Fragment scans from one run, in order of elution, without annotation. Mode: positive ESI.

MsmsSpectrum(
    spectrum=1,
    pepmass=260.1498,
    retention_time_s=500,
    mz_array=np.array([175.062,176.065,189.074,147.066,188.074,146.057,162.057,183.865,80.036,90.978,130.058,202.073,258.280,241.119,118.065,250.135]),
    intensity_array=np.array([1.00,0.22,0.12,0.10,0.09,0.08,0.07,0.07,0.05,0.04,0.04,0.04,0.04,0.04,0.04,0.02])
)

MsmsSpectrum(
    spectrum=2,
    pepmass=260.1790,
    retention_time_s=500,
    mz_array=np.array([175.062,188.069,189.079,176.063,217.057,172.086,148.069,107.062,202.092,198.092,198.136,201.085,147.067,212.951,202.062]),
    intensity_array=np.array([1.00,0.38,0.16,0.11,0.09,0.08,0.08,0.07,0.07,0.07,0.07,0.07,0.06,0.06,0.05])
)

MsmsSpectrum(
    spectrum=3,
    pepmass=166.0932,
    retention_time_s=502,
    mz_array=np.array([166.096,124.086,148.091,84.046,120.081]),
    intensity_array=np.array([1.00,0.71,0.09,0.08,0.05])
)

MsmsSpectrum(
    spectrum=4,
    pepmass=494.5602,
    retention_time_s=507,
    mz_array=np.array([494.562,98.983,203.083,433.360,255.063,436.321,491.544,111.044,111.120,467.405,152.069,381.337,453.351,492.541,436.359]),
    intensity_array=np.array([1.00,0.37,0.12,0.08,0.08,0.07,0.07,0.07,0.07,0.07,0.06,0.06,0.06,0.06,0.05])
)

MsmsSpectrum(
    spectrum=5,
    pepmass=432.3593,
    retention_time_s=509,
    mz_array=np.array([98.983,191.105,197.010,164.083,110.111,250.077,137.057,275.279,95.087,282.106,161.061,207.171,190.120,212.970,165.095,181.090,232.014,430.378,137.007,151.073,238.865,249.162,267.160,116.996,179.003,228.990,167.078,163.073]),
    intensity_array=np.array([1.00,0.29,0.16,0.08,0.07,0.07,0.06,0.06,0.06,0.06,0.05,0.05,0.05,0.05,0.05,0.04,0.04,0.04,0.04,0.04,0.04,0.04,0.04,0.04,0.04,0.04,0.04,0.03])
)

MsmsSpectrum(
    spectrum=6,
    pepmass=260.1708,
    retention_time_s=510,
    mz_array=np.array([175.063,188.073,146.059,258.280,138.070,145.007,229.128,235.896,161.925,169.161,174.055,147.067,175.038,162.055,148.071]),
    intensity_array=np.array([1.00,0.16,0.13,0.08,0.05,0.04,0.04,0.04,0.04,0.04,0.04,0.03,0.03,0.03,0.03])
)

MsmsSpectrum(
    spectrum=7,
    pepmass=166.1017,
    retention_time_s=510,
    mz_array=np.array([124.086,148.094,94.066,125.968,125.068,150.062,125.088,125.931]),
    intensity_array=np.array([1.00,0.13,0.10,0.10,0.09,0.08,0.06,0.05])
)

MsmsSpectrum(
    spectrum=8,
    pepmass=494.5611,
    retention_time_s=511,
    mz_array=np.array([494.564,98.983,435.351,137.006,243.288,323.242,119.085,133.084,181.094,439.143,112.036,282.705,438.419,203.131,436.367,492.557,268.171,312.819,455.377]),
    intensity_array=np.array([1.00,0.19,0.08,0.07,0.07,0.07,0.07,0.07,0.07,0.07,0.06,0.06,0.06,0.05,0.05,0.05,0.04,0.04,0.04])
)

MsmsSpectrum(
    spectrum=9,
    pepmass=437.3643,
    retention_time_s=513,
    mz_array=np.array([98.983,116.994,80.974,384.342,100.985,226.069,435.357,418.395,268.187,113.130,394.147,149.099,97.104,163.114,267.169,377.316,120.081,279.182,123.053,378.362,435.109]),
    intensity_array=np.array([1.00,0.12,0.04,0.02,0.02,0.02,0.02,0.02,0.02,0.02,0.02,0.01,0.01,0.01,0.01,0.01,0.01,0.01,0.01,0.01,0.01])
)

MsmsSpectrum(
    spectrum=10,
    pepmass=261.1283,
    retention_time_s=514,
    mz_array=np.array([175.062,188.071,162.057,130.068,136.992,146.060,176.068,202.083,186.915,189.075,132.047,146.017,200.098,241.864,259.118]),
    intensity_array=np.array([1.00,0.26,0.13,0.11,0.10,0.09,0.09,0.08,0.06,0.05,0.04,0.04,0.04,0.03,0.03])
)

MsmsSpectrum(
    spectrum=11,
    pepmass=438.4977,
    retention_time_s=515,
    mz_array=np.array([98.983,438.500,275.959,219.176,99.990,429.425,268.189,381.274,116.994,291.225,406.086,436.481,396.194,436.300,98.958,349.172,436.368,100.983,256.189,281.251]),
    intensity_array=np.array([1.00,0.79,0.08,0.07,0.07,0.07,0.06,0.06,0.06,0.06,0.06,0.06,0.06,0.06,0.05,0.05,0.05,0.05,0.04,0.04])
)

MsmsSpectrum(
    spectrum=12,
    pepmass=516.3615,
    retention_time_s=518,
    mz_array=np.array([516.362,232.109,233.116,189.087,132.044,178.955,173.069,145.079,276.072,161.071,75.046,133.072,165.094,514.412,163.139,305.294,219.047,471.330,226.990,367.290,83.059,316.150,158.082,158.126,142.032,117.093,135.086,139.053,346.022,395.814,144.068,379.302,204.110,513.502,83.084,159.087]),
    intensity_array=np.array([1.00,0.47,0.19,0.18,0.13,0.12,0.11,0.08,0.08,0.08,0.07,0.07,0.07,0.07,0.06,0.06,0.06,0.06,0.06,0.06,0.05,0.05,0.05,0.05,0.05,0.05,0.05,0.05,0.05,0.05,0.04,0.04,0.04,0.04,0.04,0.04])
)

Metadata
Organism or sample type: Homo sapiens
Instrument: maXis impact HD
Extract: 90% ethanol-water
Method: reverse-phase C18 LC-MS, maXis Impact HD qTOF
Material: stool (fecal swab)
Dataset: American Gut Phase 1 - Metabolomics
Keywords: human, stool, fecal, metabolome
